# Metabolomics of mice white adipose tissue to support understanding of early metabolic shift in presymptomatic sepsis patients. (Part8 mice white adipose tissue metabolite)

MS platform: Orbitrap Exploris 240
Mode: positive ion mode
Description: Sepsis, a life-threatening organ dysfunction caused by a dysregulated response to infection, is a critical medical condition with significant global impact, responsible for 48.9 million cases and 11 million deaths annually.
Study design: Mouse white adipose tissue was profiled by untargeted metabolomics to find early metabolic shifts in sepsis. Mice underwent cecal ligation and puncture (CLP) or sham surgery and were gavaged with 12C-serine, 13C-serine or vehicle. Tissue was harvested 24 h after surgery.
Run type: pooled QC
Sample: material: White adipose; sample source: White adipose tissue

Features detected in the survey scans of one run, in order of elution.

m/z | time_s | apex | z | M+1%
87.044 | 321 | 8.0e4 | - | -
69.034 | 321 | 7.1e4 | - | -
294.145 | 322 | 5.8e5 | 1 | 17
290.160 | 322 | 2.9e5 | - | -
567.005 | 322 | 1.5e5 | 3 | 99
136.062 | 322 | 3.9e5 | - | -
250.144 | 322 | 3.0e5 | 1 | 18
276.180 | 322 | 1.4e5 | - | -
416.262 | 322 | 1.2e5 | - | -
290.171 | 322 | 7.5e4 | - | -
303.145 | 323 | 3.8e5 | - | -
220.146 | 323 | 1.8e5 | - | -
624.711 | 323 | 1.3e5 | 3 | 112
101.060 | 323 | 1.0e5 | - | -
151.061 | 323 | 9.2e4 | - | -
98.175 | 324 | 8.0e5 | - | -
294.181 | 324 | 2.0e5 | - | -
150.055 | 324 | 1.6e5 | - | -
375.235 | 324 | 1.6e5 | - | -
397.172 | 324 | 1.2e5 | - | -
97.169 | 324 | 1.1e5 | - | -
81.148 | 324 | 7.9e4 | - | -
199.108 | 325 | 8.5e4 | - | -
81.033 | 326 | 4.7e5 | - | -
113.000 | 326 | 4.3e5 | - | -
267.134 | 326 | 4.0e5 | - | -
354.106 | 326 | 3.3e5 | - | -
260.160 | 326 | 3.1e5 | - | -
144.065 | 326 | 2.8e5 | - | -
127.050 | 326 | 2.7e5 | - | -
452.250 | 326 | 2.2e5 | - | -
239.043 | 326 | 1.2e5 | - | -
146.081 | 326 | 1.2e5 | - | -
437.004 | 326 | 1.0e5 | - | -
298.115 | 326 | 3.2e5 | - | -
309.161 | 326 | 1.6e5 | - | -
167.082 | 326 | 1.4e5 | - | -
457.762 | 326 | 1.4e5 | 2 | 66
235.111 | 326 | 1.2e5 | - | -
88.112 | 327 | 5.2e5 | - | -
116.071 | 327 | 2.4e5 | - | -
274.091 | 327 | 2.2e5 | - | -
296.116 | 327 | 1.2e5 | - | -
71.086 | 327 | 1.1e5 | - | -
465.293 | 328 | 3.4e5 | 2 | 49
138.128 | 328 | 3.0e5 | - | -
288.203 | 328 | 3.0e5 | - | -
330.185 | 328 | 2.8e5 | - | -
281.113 | 328 | 1.9e5 | - | -
144.138 | 328 | 1.8e5 | - | -
522.985 | 328 | 1.4e5 | - | -
430.217 | 328 | 1.1e5 | - | -
332.182 | 328 | 7.3e4 | - | -
265.195 | 329 | 2.1e5 | - | -
806.635 | 329 | 1.2e5 | 3 | 103
691.689 | 329 | 9.2e4 | - | -
252.159 | 329 | 6.8e5 | 1 | 16
239.149 | 329 | 2.4e5 | - | -
340.198 | 329 | 1.5e5 | - | -
691.832 | 329 | 1.0e5 | - | -
691.974 | 329 | 1.0e5 | - | -
691.545 | 329 | 8.3e4 | - | -
496.962 | 330 | 1.9e5 | - | -
582.012 | 330 | 1.9e5 | 3 | 100
138.091 | 330 | 1.8e5 | - | -
806.802 | 330 | 1.2e5 | 3 | 130
419.244 | 330 | 9.1e4 | - | -
612.264 | 331 | 4.7e5 | - | -
801.360 | 331 | 4.2e5 | - | -
744.438 | 331 | 3.4e5 | - | -
685.392 | 331 | 1.9e5 | - | -
446.183 | 331 | 1.4e5 | - | -
370.208 | 331 | 1.3e5 | - | -
258.089 | 331 | 1.2e5 | - | -
296.043 | 331 | 1.1e5 | - | -
272.066 | 331 | 1.1e5 | - | -
175.090 | 331 | 7.3e4 | - | -
126.118 | 331 | 8.7e5 | - | -
137.087 | 331 | 8.7e5 | - | -
347.266 | 331 | 8.3e5 | - | -
643.275 | 331 | 7.5e5 | - | -
175.134 | 331 | 5.2e5 | - | -
596.295 | 331 | 4.6e5 | - | -
664.172 | 331 | 3.8e5 | - | -
558.341 | 331 | 3.6e5 | - | -
109.092 | 331 | 3.4e5 | - | -
635.754 | 331 | 3.4e5 | - | -
745.432 | 331 | 3.3e5 | - | -
595.289 | 331 | 2.6e5 | - | -
811.852 | 331 | 2.5e5 | - | -
136.081 | 331 | 2.4e5 | - | -
870.324 | 331 | 2.1e5 | - | -
274.213 | 331 | 2.0e5 | - | -
792.875 | 331 | 1.8e5 | - | -
129.128 | 331 | 1.6e5 | - | -
423.167 | 331 | 1.6e5 | - | -
113.087 | 331 | 1.6e5 | - | -
155.097 | 331 | 1.6e5 | - | -
195.112 | 331 | 1.5e5 | - | -
315.064 | 331 | 1.5e5 | - | -
447.189 | 331 | 1.4e5 | - | -
674.239 | 331 | 1.4e5 | - | -
215.139 | 331 | 1.3e5 | - | -
108.086 | 331 | 1.3e5 | - | -
628.735 | 331 | 1.3e5 | - | -
291.064 | 331 | 1.2e5 | - | -
627.732 | 331 | 1.0e5 | - | -
212.092 | 331 | 1.0e5 | - | -
218.100 | 331 | 9.1e4 | - | -
359.240 | 332 | 8.6e5 | 1 | 15
243.097 | 332 | 6.7e5 | - | -
507.170 | 332 | 4.9e5 | 1 | 28
470.146 | 332 | 2.9e5 | - | -
172.124 | 332 | 2.9e5 | - | -
281.053 | 332 | 2.7e5 | - | -
221.095 | 332 | 2.3e5 | - | -
81.033 | 332 | 1.9e5 | - | -
567.877 | 332 | 1.7e5 | 2 | 99
400.178 | 332 | 1.6e5 | - | -
664.249 | 332 | 1.4e5 | - | -
273.055 | 332 | 1.1e5 | - | -
360.213 | 333 | 2.1e5 | - | -
117.055 | 333 | 1.3e5 | - | -
373.281 | 333 | 7.4e5 | 1 | 16
209.102 | 333 | 4.3e5 | - | -
233.150 | 333 | 3.2e5 | - | -
260.161 | 333 | 2.1e5 | - | -
100.076 | 333 | 2.1e5 | - | -
227.139 | 333 | 1.6e5 | - | -
171.113 | 333 | 1.3e5 | - | -
163.096 | 333 | 1.3e5 | - | -
231.084 | 333 | 1.0e5 | - | -
191.091 | 333 | 9.5e4 | - | -
368.145 | 333 | 8.3e4 | - | -
188.068 | 334 | 5.7e5 | - | -
149.060 | 334 | 4.8e5 | - | -
266.011 | 334 | 3.9e5 | 1 | 10
131.049 | 334 | 2.7e5 | - | -
399.192 | 334 | 1.8e5 | - | -
103.054 | 334 | 1.6e5 | - | -
487.257 | 334 | 1.4e5 | 2 | 56
421.256 | 334 | 1.3e5 | - | -
418.266 | 334 | 1.3e5 | - | -
331.234 | 334 | 8.9e4 | - | -
659.342 | 334 | 8.2e4 | - | -
188.092 | 334 | 7.7e4 | - | -
208.133 | 335 | 2.7e5 | - | -
604.331 | 335 | 1.9e5 | 3 | 109
349.154 | 335 | 1.4e5 | - | -
453.500 | 335 | 1.4e5 | - | -
184.170 | 335 | 1.0e5 | - | -
538.298 | 335 | 9.2e4 | - | -
405.228 | 335 | 8.2e4 | - | -
246.145 | 335 | 7.4e4 | - | -
249.127 | 335 | 7.5e5 | - | -
384.772 | 335 | 5.6e5 | 2 | 46
389.251 | 335 | 3.0e5 | - | -
418.753 | 335 | 2.5e5 | 2 | 45
256.850 | 335 | 1.4e5 | - | -
373.256 | 335 | 1.1e5 | - | -
221.170 | 336 | 4.1e5 | - | -
417.246 | 336 | 9.8e4 | - | -
555.307 | 336 | 7.7e4 | - | -
300.217 | 337 | 4.0e5 | - | -
542.330 | 337 | 1.2e5 | - | -
545.306 | 337 | 3.6e5 | 3 | 82
480.257 | 337 | 3.2e5 | - | -
260.160 | 337 | 3.1e5 | - | -
222.149 | 337 | 2.6e5 | - | -
242.150 | 337 | 8.2e4 | - | -
203.139 | 338 | 1.4e5 | - | -
264.159 | 338 | 1.4e5 | - | -
467.348 | 338 | 1.1e5 | - | -
234.178 | 338 | 8.4e4 | - | -
688.157 | 338 | 7.0e4 | - | -
253.118 | 339 | 6.1e5 | - | -
295.129 | 339 | 4.7e5 | - | -
290.171 | 339 | 9.7e4 | - | -
136.076 | 339 | 7.2e4 | - | -
785.452 | 339 | 2.0e5 | 2 | 48
315.706 | 339 | 8.9e4 | - | -
136.112 | 339 | 7.3e4 | - | -
281.150 | 340 | 8.8e5 | 1 | 12
217.105 | 340 | 6.3e5 | 1 | 8
177.112 | 340 | 5.2e5 | - | -
107.070 | 340 | 2.6e5 | - | -
127.075 | 340 | 1.2e5 | - | -
785.286 | 340 | 1.2e5 | 3 | 106
212.149 | 340 | 1.2e5 | - | -
673.389 | 340 | 1.1e5 | - | -
286.176 | 340 | 9.6e4 | - | -
180.102 | 340 | 8.0e4 | - | -
319.140 | 340 | 7.4e4 | - | -
475.312 | 341 | 3.2e5 | 2 | 39
398.141 | 341 | 2.8e5 | - | -
265.645 | 341 | 1.9e5 | - | -
785.787 | 341 | 1.4e5 | - | -
359.240 | 341 | 1.2e5 | - | -
494.261 | 341 | 3.9e5 | 1 | 19
241.215 | 341 | 3.1e5 | 2 | 28
377.146 | 341 | 2.3e5 | - | -
137.046 | 341 | 1.4e5 | - | -
251.077 | 341 | 1.0e5 | - | -
437.251 | 342 | 3.6e5 | - | -
494.746 | 342 | 3.2e5 | 2 | 50
395.561 | 342 | 1.9e5 | 3 | 45
402.271 | 342 | 8.5e4 | - | -
347.679 | 342 | 7.5e4 | - | -
318.191 | 343 | 8.3e4 | - | -
203.139 | 344 | 6.1e5 | - | -
306.197 | 344 | 2.6e5 | - | -
286.182 | 344 | 1.8e5 | - | -
233.149 | 344 | 9.8e4 | - | -
532.145 | 344 | 8.1e4 | - | -
246.145 | 344 | 4.9e5 | - | -
321.882 | 344 | 2.2e5 | 3 | 52
481.799 | 344 | 2.0e5 | 2 | 51
321.535 | 344 | 1.4e5 | - | -
229.118 | 344 | 9.7e4 | - | -
256.850 | 345 | 7.6e5 | 3 | 44
380.193 | 345 | 3.9e5 | 2 | 32
373.281 | 345 | 2.2e5 | - | -
264.873 | 345 | 1.6e5 | - | -
250.144 | 345 | 7.7e4 | - | -
300.202 | 346 | 2.9e5 | - | -
372.170 | 346 | 2.6e5 | - | -
293.191 | 346 | 1.9e5 | - | -
283.175 | 346 | 1.8e5 | - | -
346.222 | 346 | 1.8e5 | - | -
331.692 | 346 | 1.6e5 | - | -
558.325 | 346 | 1.4e5 | - | -
264.188 | 346 | 1.3e5 | - | -
263.889 | 346 | 1.3e5 | - | -
585.375 | 346 | 1.2e5 | - | -
494.767 | 346 | 8.9e4 | - | -
528.995 | 346 | 1.9e5 | - | -
281.150 | 346 | 1.7e5 | - | -
90.055 | 347 | 3.9e5 | - | -
242.150 | 347 | 3.7e5 | - | -
595.325 | 347 | 2.0e5 | 2 | 57
664.786 | 347 | 1.6e5 | 2 | 80
261.145 | 347 | 9.7e4 | - | -
360.213 | 347 | 8.2e4 | - | -
237.123 | 348 | 7.9e5 | 1 | 15
202.107 | 348 | 7.1e5 | 1 | 9
269.159 | 348 | 4.3e5 | 1 | 14
243.134 | 348 | 4.0e5 | - | -
240.079 | 348 | 3.0e5 | - | -
184.097 | 348 | 2.4e5 | - | -
258.074 | 348 | 1.7e5 | - | -
120.081 | 348 | 1.2e5 | - | -
265.196 | 348 | 1.1e5 | - | -
221.116 | 348 | 8.7e4 | - | -
282.143 | 348 | 8.3e4 | - | -
246.114 | 348 | 7.6e4 | - | -
384.115 | 348 | 1.2e5 | - | -
379.198 | 348 | 1.0e5 | - | -
371.716 | 348 | 9.4e4 | 2 | 36
257.180 | 348 | 7.9e4 | - | -
249.127 | 349 | 3.7e5 | - | -
206.139 | 349 | 3.2e5 | - | -
179.070 | 349 | 2.9e5 | - | -
517.275 | 349 | 1.9e5 | 2 | 63
459.256 | 349 | 1.7e5 | 2 | 53
136.076 | 349 | 1.2e5 | - | -
196.170 | 350 | 2.6e5 | 1 | 13
234.177 | 350 | 2.4e5 | - | -
193.138 | 350 | 2.2e5 | - | -
265.122 | 350 | 1.5e5 | - | -
467.348 | 350 | 1.5e5 | - | -
569.084 | 350 | 9.5e4 | - | -
404.193 | 350 | 8.4e4 | - | -
189.123 | 350 | 2.5e5 | - | -
181.072 | 350 | 1.9e5 | - | -
316.170 | 350 | 1.0e5 | - | -
247.129 | 350 | 9.8e4 | - | -
223.108 | 351 | 3.6e5 | 1 | 13
568.809 | 351 | 2.2e5 | 2 | 56
373.256 | 351 | 1.1e5 | - | -
165.112 | 351 | 7.6e4 | - | -
132.102 | 352 | 3.7e5 | - | -
299.190 | 352 | 2.3e5 | - | -
401.287 | 352 | 1.5e5 | - | -
157.134 | 352 | 1.2e5 | - | -
225.121 | 352 | 1.1e5 | - | -
185.128 | 352 | 9.0e4 | - | -
115.039 | 353 | 8.2e5 | - | -
145.086 | 353 | 2.3e5 | - | -
235.111 | 353 | 2.3e5 | - | -
252.109 | 353 | 1.3e5 | - | -
87.044 | 353 | 1.3e5 | - | -
83.085 | 353 | 8.6e4 | - | -
300.217 | 353 | 7.3e5 | 1 | 17
659.823 | 353 | 2.7e5 | 2 | 69
609.643 | 353 | 2.3e5 | 3 | 92
304.176 | 353 | 1.7e5 | - | -
306.145 | 353 | 7.5e4 | - | -
135.102 | 354 | 1.5e5 | - | -
157.083 | 354 | 9.5e4 | - | -
131.961 | 354 | 8.1e4 | - | -
269.159 | 355 | 3.4e5 | - | -
501.754 | 355 | 1.9e5 | - | -
281.099 | 355 | 1.9e5 | - | -
117.091 | 355 | 1.2e5 | - | -
595.302 | 355 | 8.8e4 | - | -
792.450 | 355 | 7.7e4 | - | -
792.048 | 355 | 7.6e4 | - | -
270.155 | 355 | 2.3e5 | - | -
292.201 | 355 | 1.4e5 | - | -
375.767 | 355 | 8.7e4 | - | -
792.249 | 355 | 8.0e4 | - | -
255.207 | 355 | 7.8e4 | - | -
293.191 | 356 | 6.7e5 | 2 | 30
258.170 | 356 | 4.0e5 | - | -
159.102 | 356 | 3.3e5 | - | -
85.065 | 356 | 3.3e5 | - | -
585.375 | 356 | 2.9e5 | - | -
110.060 | 356 | 2.5e5 | - | -
276.181 | 356 | 1.9e5 | - | -
279.198 | 356 | 1.1e5 | - | -
71.049 | 356 | 7.9e4 | - | -
231.170 | 357 | 6.6e5 | - | -
264.188 | 357 | 2.6e5 | 2 | 31
376.187 | 357 | 2.3e5 | - | -
344.211 | 357 | 2.0e5 | - | -
95.060 | 357 | 1.9e5 | - | -
313.122 | 357 | 1.7e5 | - | -
536.246 | 357 | 1.3e5 | - | -
250.093 | 357 | 8.0e5 | - | -
526.361 | 357 | 4.4e5 | 2 | 61
288.192 | 357 | 2.5e5 | - | -
414.235 | 357 | 2.3e5 | - | -
389.206 | 357 | 1.7e5 | - | -
662.893 | 357 | 1.1e5 | 2 | 93
344.228 | 358 | 2.9e5 | - | -
201.110 | 358 | 1.7e5 | - | -
361.198 | 358 | 1.3e5 | - | -
735.390 | 358 | 1.1e5 | 3 | 90
159.065 | 358 | 9.6e4 | - | -
261.144 | 359 | 5.8e5 | - | -
165.112 | 359 | 2.4e5 | - | -
183.149 | 359 | 1.7e5 | - | -
473.572 | 359 | 1.2e5 | - | -
103.075 | 359 | 1.0e5 | - | -
360.213 | 359 | 7.3e4 | - | -
580.620 | 359 | 8.1e5 | 3 | 91
86.096 | 359 | 4.8e5 | - | -
381.225 | 359 | 3.0e5 | - | -
225.121 | 359 | 2.6e5 | - | -
670.900 | 359 | 1.1e5 | - | -
658.341 | 359 | 9.7e4 | - | -
730.859 | 359 | 9.6e4 | 2 | 69
659.010 | 359 | 8.9e4 | - | -
89.060 | 360 | 6.3e5 | - | -
261.131 | 360 | 4.4e5 | - | -
177.112 | 360 | 3.5e5 | - | -
434.780 | 360 | 2.0e5 | - | -
233.149 | 360 | 1.6e5 | - | -
476.624 | 360 | 1.4e5 | - | -
766.456 | 360 | 1.1e5 | - | -
766.600 | 360 | 1.1e5 | - | -
766.743 | 360 | 1.0e5 | - | -
269.095 | 360 | 9.8e4 | - | -
714.935 | 360 | 8.7e4 | - | -
186.112 | 360 | 7.9e4 | - | -
247.129 | 361 | 6.4e5 | - | -
538.810 | 361 | 4.3e5 | 2 | 53
523.805 | 361 | 4.0e5 | 2 | 55
362.759 | 361 | 1.9e5 | - | -
685.615 | 361 | 1.3e5 | - | -
195.113 | 361 | 9.7e4 | - | -
685.866 | 361 | 8.6e4 | - | -
774.377 | 361 | 8.5e4 | - | -
229.118 | 361 | 7.7e4 | - | -
584.206 | 362 | 6.2e5 | 1 | 28
351.243 | 362 | 4.6e5 | 3 | 61
302.207 | 362 | 1.9e5 | - | -
375.767 | 362 | 1.7e5 | 2 | 54
575.817 | 362 | 1.5e5 | 2 | 44
490.269 | 362 | 1.4e5 | - | -
402.212 | 362 | 1.3e5 | - | -
178.134 | 362 | 7.8e4 | - | -
423.258 | 362 | 8.4e5 | 2 | 44
274.176 | 362 | 2.2e5 | - | -
157.086 | 362 | 1.5e5 | - | -
373.245 | 362 | 1.3e5 | - | -
313.186 | 363 | 3.6e5 | 1 | 16
208.133 | 363 | 1.2e5 | - | -
253.118 | 364 | 7.3e5 | - | -
295.165 | 364 | 5.3e5 | 1 | 17
410.227 | 364 | 3.9e5 | 2 | 42
771.154 | 364 | 3.0e5 | 2 | 52
292.201 | 364 | 2.3e5 | - | -
617.554 | 364 | 2.0e5 | - | -
770.904 | 364 | 1.8e5 | 2 | 137
330.212 | 364 | 1.4e5 | - | -
347.145 | 364 | 1.4e5 | - | -
606.877 | 364 | 6.1e5 | 2 | 71
470.900 | 364 | 5.1e5 | 3 | 74
404.920 | 364 | 3.0e5 | 3 | 76
